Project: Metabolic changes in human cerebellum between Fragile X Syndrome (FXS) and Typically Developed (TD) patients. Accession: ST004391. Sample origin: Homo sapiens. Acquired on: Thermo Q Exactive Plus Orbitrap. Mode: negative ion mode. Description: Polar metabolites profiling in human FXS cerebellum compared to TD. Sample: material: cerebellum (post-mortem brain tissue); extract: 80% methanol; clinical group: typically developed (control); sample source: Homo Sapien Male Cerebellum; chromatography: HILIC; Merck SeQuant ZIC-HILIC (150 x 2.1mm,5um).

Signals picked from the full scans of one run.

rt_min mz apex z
2.48 903.464 6.2e4 2
2.48 952.502 5.8e4 1
2.48 928.974 5.7e4 -
2.48 206.082 5.5e4 -
2.48 723.696 5.2e4 -
2.48 101.942 5.1e4 -
2.48 850.469 5.0e4 2
2.48 101.998 4.9e4 -
2.48 383.192 4.4e4 -
2.48 588.285 3.1e4 -
2.48 199.097 2.8e4 -
2.48 261.134 2.7e4 -
2.48 299.089 2.5e4 -
2.48 302.034 2.2e4 -
2.48 586.639 6.7e4 3
2.50 731.697 1.1e5 3
2.50 945.512 6.2e4 2
2.50 924.991 3.6e4 2
2.50 183.102 2.9e4 -
2.50 78.744 2.8e4 -
2.50 78.707 2.8e4 -
2.50 625.040 2.4e4 -
2.50 574.269 2.3e4 1
2.51 425.110 3.1e4 -
2.51 411.094 2.9e4 1
2.51 553.189 2.8e4 1
2.53 131.035 1.2e5 -
2.53 150.066 1.1e5 -
2.53 196.010 7.3e4 -
2.53 184.097 7.1e4 -
2.53 184.062 4.9e4 -
2.53 719.031 4.3e4 3
2.53 724.031 3.2e4 3
2.53 228.089 3.1e4 -
2.53 439.126 3.0e4 1
2.53 229.084 2.2e4 -
2.55 91.021 2.0e5 -
2.55 84.008 1.8e5 -
2.55 217.854 2.8e4 -
2.58 134.006 9.7e4 -
2.58 118.932 2.3e4 -
2.60 116.070 3.0e4 -
2.60 134.922 2.8e4 -
2.60 124.000 2.3e4 -
2.60 91.930 2.2e4 -
2.63 180.033 1.3e5 -
2.65 87.044 1.4e5 -
2.65 138.019 2.8e4 -
2.65 99.044 2.3e4 -
2.65 160.043 2.3e4 -
2.65 156.066 2.2e4 -
2.67 150.066 9.6e4 -
2.67 165.055 3.0e4 -
2.67 72.008 2.7e4 -
2.70 102.055 2.8e4 -
2.70 150.055 2.6e4 -
2.70 74.989 2.2e4 -
2.72 136.051 2.0e5 -
2.72 105.045 1.9e5 -
2.72 163.062 1.9e5 -
2.72 159.067 1.8e5 -
2.72 133.051 1.8e5 -
2.72 147.067 1.7e5 -
2.72 118.040 1.7e5 -
2.72 175.062 1.6e5 -
2.72 122.035 1.6e5 -
2.72 121.051 1.5e5 -
2.72 162.066 1.5e5 -
2.72 107.024 1.5e5 -
2.72 124.050 1.4e5 -
2.72 198.078 1.4e5 -
2.72 144.056 1.3e5 -
2.72 177.077 1.2e5 -
2.72 173.082 1.2e5 -
2.72 146.071 1.1e5 -
2.72 110.035 9.8e4 -
2.72 160.051 9.2e4 -
2.72 161.045 8.3e4 -
2.72 173.046 8.1e4 -
2.72 149.046 7.9e4 -
2.72 184.062 7.9e4 -
2.72 133.040 7.1e4 -
2.72 187.062 7.0e4 -
2.72 225.089 6.7e4 -
2.72 228.089 5.4e4 -
2.72 183.067 4.9e4 -
2.72 155.035 4.2e4 -
2.72 239.105 4.1e4 -
2.72 119.060 3.8e4 -
2.72 229.084 3.7e4 -
2.72 151.039 3.7e4 -
2.72 230.104 3.6e4 -
2.72 241.119 3.5e4 -
2.72 199.061 3.5e4 -
2.72 282.111 3.3e4 -
2.72 252.100 3.3e4 -
2.72 243.100 3.3e4 -
2.72 115.050 3.2e4 -
2.72 221.068 3.0e4 -
2.72 165.978 2.9e4 -
2.72 241.084 2.7e4 -
2.72 255.100 2.6e4 -
2.72 242.104 2.6e4 -
2.72 223.073 2.5e4 -
2.72 100.003 2.5e4 -
2.72 226.073 2.5e4 -
2.72 251.105 2.4e4 -
2.72 93.000 2.4e4 -
2.72 244.084 2.2e4 -
2.75 933.504 2.7e4 -
2.77 220.065 1.4e5 -
2.80 92.024 1.8e5 -
2.80 123.055 1.6e5 -
2.80 82.040 1.4e5 -
2.80 138.066 1.2e5 -
2.80 114.018 1.1e5 -
2.80 86.023 1.1e5 -
2.80 111.055 1.0e5 -
2.80 125.035 8.7e4 -
2.80 108.019 8.0e4 -
2.80 111.019 7.2e4 -
2.80 165.077 5.9e4 -
2.80 97.039 5.7e4 -
2.80 164.046 5.6e4 -
2.80 96.055 5.3e4 -
2.80 152.046 5.2e4 -
2.80 100.039 4.4e4 -
2.80 150.030 4.1e4 -
2.80 127.050 4.1e4 -
2.80 113.034 3.3e4 -
2.80 155.070 2.9e4 -
2.80 112.039 2.9e4 -
2.82 128.034 3.7e4 -
2.82 97.028 3.2e4 -
2.85 131.070 6.6e4 -
2.85 200.173 2.4e4 -
2.87 159.918 2.9e4 -
2.87 204.124 2.8e4 -
2.89 243.100 2.9e4 -
2.89 135.067 2.7e4 -
2.92 87.044 1.4e5 -
2.92 169.086 2.5e4 -
2.92 156.920 2.3e4 -
2.97 183.102 2.4e4 -
2.99 188.092 1.5e5 -
2.99 289.980 7.0e4 -
2.99 132.048 5.6e4 -
2.99 204.913 2.9e4 -
2.99 202.054 2.8e4 -
3.02 100.984 1.3e5 -
3.02 180.015 6.7e4 -
3.04 131.035 9.5e4 -
3.04 164.082 2.5e4 -
3.04 152.046 2.4e4 -
3.04 214.072 2.4e4 -
3.04 135.030 2.4e4 -
3.07 178.050 4.2e4 -
3.07 184.062 2.8e4 -
3.07 188.035 2.8e4 -
3.07 146.035 2.7e4 -
3.07 99.044 2.7e4 -
3.07 115.050 2.4e4 -
3.07 93.000 2.2e4 -
3.09 165.077 2.5e4 -
3.11 183.967 4.5e4 -
3.11 156.920 2.2e4 -
3.16 263.104 1.0e5 1
3.16 158.081 2.6e4 -
3.16 72.008 2.4e4 -
3.16 137.891 2.2e4 -
3.16 168.102 2.2e4 -
3.19 192.049 6.8e4 -
3.19 142.050 3.1e4 -
3.19 148.043 2.6e4 -
3.21 186.078 2.1e5 -
3.21 118.040 1.9e5 -
3.21 150.066 1.8e5 -
3.21 198.078 1.3e5 -
3.21 189.077 1.3e5 -
3.21 144.056 1.1e5 -
3.21 124.050 1.0e5 -
3.21 187.062 9.2e4 -
3.21 177.077 9.2e4 -
3.21 173.046 8.4e4 -
3.21 225.089 7.9e4 -
3.21 161.046 7.9e4 -
3.21 201.077 6.4e4 -
3.21 164.046 6.0e4 -
3.21 123.019 5.6e4 -
3.21 228.089 5.5e4 -
3.21 237.090 4.9e4 -
3.21 224.094 4.2e4 -
3.21 241.084 4.2e4 -
3.21 139.050 4.2e4 -
3.21 243.100 4.0e4 -
3.21 127.050 3.7e4 -
3.21 239.105 3.6e4 -
3.21 230.104 3.4e4 -
3.21 242.104 3.3e4 -
3.21 251.105 3.3e4 -
3.21 223.073 3.0e4 -
3.21 240.089 2.7e4 -
3.21 255.100 2.7e4 -
3.21 226.109 2.6e4 -
3.21 226.073 2.6e4 -
3.21 232.084 2.4e4 -
3.21 227.104 2.4e4 -
3.21 275.104 2.4e4 -
3.21 139.006 2.3e4 -
3.21 152.071 2.3e4 -
3.21 252.100 2.2e4 -
3.21 240.100 2.2e4 -
3.21 257.078 2.1e4 -
3.21 251.032 2.1e4 -
3.24 118.926 9.3e4 -
3.24 85.998 3.6e4 -
3.24 94.029 3.2e4 -
3.24 122.032 2.3e4 -
3.26 131.035 9.3e4 -
3.26 118.058 3.6e4 -
3.28 162.913 4.8e4 -
3.28 115.050 2.5e4 -
3.28 138.030 2.3e4 -
3.28 135.030 2.2e4 -
3.28 150.030 2.2e4 -
3.31 718.028 3.2e4 -
3.31 145.086 2.9e4 -
3.31 183.138 2.2e4 -
3.33 91.029 1.4e5 -
3.33 170.081 4.5e4 -
3.33 201.124 4.5e4 -
3.33 93.008 3.7e4 -
3.33 134.071 3.4e4 -
3.33 147.027 2.8e4 -
3.33 933.001 2.7e4 -
3.33 152.046 2.7e4 -
3.33 110.043 2.6e4 -
3.36 84.008 2.0e5 -
3.36 101.060 1.5e5 -
3.36 82.028 1.3e5 -
3.36 125.034 6.9e4 -
3.36 97.028 2.7e4 -
3.36 221.093 2.5e4 -
3.36 100.003 2.3e4 -
3.38 230.013 4.5e4 -
3.41 155.070 2.2e4 -
3.43 146.027 1.2e5 -
3.43 151.050 9.3e4 -
3.43 204.913 2.8e4 -
3.43 122.024 2.7e4 -
3.43 82.953 2.5e4 -
3.46 121.028 1.8e5 -
3.46 107.049 3.0e4 -
3.46 176.038 2.9e4 -
3.46 718.363 2.3e4 -
3.48 113.034 7.7e4 -
3.50 139.075 5.1e4 -
3.55 84.008 1.9e5 -
3.55 145.050 1.2e5 -
3.58 115.039 1.0e5 -
3.58 97.028 3.1e4 -
3.58 133.065 2.7e4 -
3.58 159.918 2.5e4 -
3.60 168.998 2.5e4 -
3.63 87.044 1.6e5 -
3.65 131.035 1.6e5 -
3.65 171.067 1.5e5 -
3.65 120.056 1.4e5 -
3.65 134.035 1.3e5 -
3.65 163.062 1.3e5 -
3.65 157.051 1.2e5 -
3.65 186.078 1.2e5 -
3.65 150.066 1.1e5 -
3.65 159.066 1.1e5 -
3.65 121.051 1.1e5 -
3.65 105.045 9.6e4 -
3.65 118.040 9.2e4 -
3.65 162.066 8.9e4 -
3.65 189.077 8.6e4 -
3.65 172.062 8.2e4 -
3.65 122.035 7.7e4 -
3.65 124.050 7.4e4 -
3.65 198.078 6.2e4 -
3.65 187.061 6.1e4 -
3.65 225.089 4.2e4 -
3.65 230.104 4.2e4 -
3.65 201.077 4.2e4 -
3.65 108.019 4.2e4 -
3.65 228.089 3.8e4 -
3.65 184.062 3.6e4 -
3.65 165.077 3.6e4 -
3.65 174.077 3.1e4 -
3.65 229.084 3.0e4 -
3.65 214.072 2.6e4 -
3.65 251.104 2.6e4 -
3.68 91.029 1.5e5 -
3.68 133.051 8.0e4 -
3.68 137.035 7.3e4 -
3.68 110.035 5.0e4 -
3.68 245.895 2.3e4 -
3.70 121.028 2.0e5 -
3.70 122.966 2.3e4 -
3.70 111.044 2.2e4 -
3.72 231.135 4.1e4 -
3.72 918.484 3.4e4 -
3.72 932.500 3.2e4 -
3.75 217.854 2.9e4 -
3.75 137.891 2.7e4 -
3.77 168.066 2.4e4 -
3.80 243.899 5.2e4 -
3.80 149.060 3.5e4 -
3.82 291.959 3.5e4 -
3.82 156.920 2.9e4 -
3.82 97.028 2.8e4 -
3.82 95.979 2.4e4 -
3.82 133.065 2.2e4 -
3.85 84.008 2.1e5 -
3.85 192.033 1.3e5 -
3.85 177.022 7.6e4 -
3.85 152.001 5.6e4 -
3.85 709.019 3.6e4 -
3.85 255.089 2.5e4 -
3.87 111.019 1.3e5 -
3.87 122.024 2.1e4 -
3.87 396.146 2.1e4 -
3.89 212.002 9.5e4 -
3.89 139.006 2.7e4 -
3.89 191.082 2.5e4 -
3.92 131.035 5.9e4 -
3.92 189.077 3.5e4 -
3.92 110.035 3.3e4 -
3.92 152.045 3.2e4 -
3.92 96.055 2.9e4 -
3.92 82.953 2.4e4 -
3.92 202.073 2.1e4 -
3.94 134.071 2.3e4 -
3.97 116.930 7.1e4 -
3.97 122.032 2.4e4 -
3.99 717.694 3.3e4 -
3.99 227.140 3.0e4 -
3.99 116.923 2.9e4 -
3.99 107.049 2.6e4 -
4.02 155.070 2.9e4 -
4.02 125.060 2.3e4 -
4.04 90.922 1.1e5 -
4.04 218.969 2.5e4 -
4.07 252.088 8.5e4 -
4.07 172.142 3.1e4 -
4.07 82.960 2.7e4 -
4.09 157.051 2.2e5 -
4.09 91.029 2.1e5 -
4.09 134.035 2.0e5 -
4.09 148.051 2.0e5 -
4.09 120.056 1.9e5 -
4.09 133.051 1.9e5 -
4.09 118.040 1.7e5 -
4.09 163.062 1.7e5 -
4.09 186.078 1.5e5 -
4.09 105.045 1.5e5 -
4.09 159.067 1.5e5 -
4.09 175.062 1.5e5 -
4.09 136.051 1.5e5 -
4.09 150.066 1.4e5 -
4.09 162.066 1.3e5 -
4.09 147.067 1.3e5 -
4.09 121.051 1.2e5 -
4.09 198.078 1.2e5 -
4.09 189.077 1.0e5 -
4.09 173.046 8.7e4 -
4.09 172.062 8.5e4 -
4.09 149.046 8.5e4 -
4.09 213.089 8.1e4 -
4.09 144.056 8.0e4 -
4.09 187.062 7.8e4 -
4.09 225.089 7.4e4 -
4.09 212.094 6.5e4 -
4.09 161.045 6.3e4 -
4.09 184.062 6.1e4 -
4.09 110.035 6.0e4 -
4.09 165.077 5.0e4 -
4.09 237.089 5.0e4 -
4.09 93.008 4.8e4 -
4.09 228.089 4.3e4 -
4.09 150.030 4.2e4 -
4.09 108.056 4.2e4 -
4.09 214.073 4.1e4 -
4.09 243.100 4.0e4 -
4.09 239.105 3.9e4 -
4.09 188.057 3.8e4 -
4.09 241.084 3.4e4 -
4.09 152.046 3.4e4 -
4.09 224.094 3.2e4 -
4.09 226.073 3.1e4 -
4.09 230.105 3.0e4 -
4.09 223.074 2.7e4 -
4.09 230.068 2.7e4 -
4.09 718.362 2.6e4 -
4.09 252.101 2.5e4 -
4.09 242.104 2.4e4 -
4.09 138.019 2.3e4 -
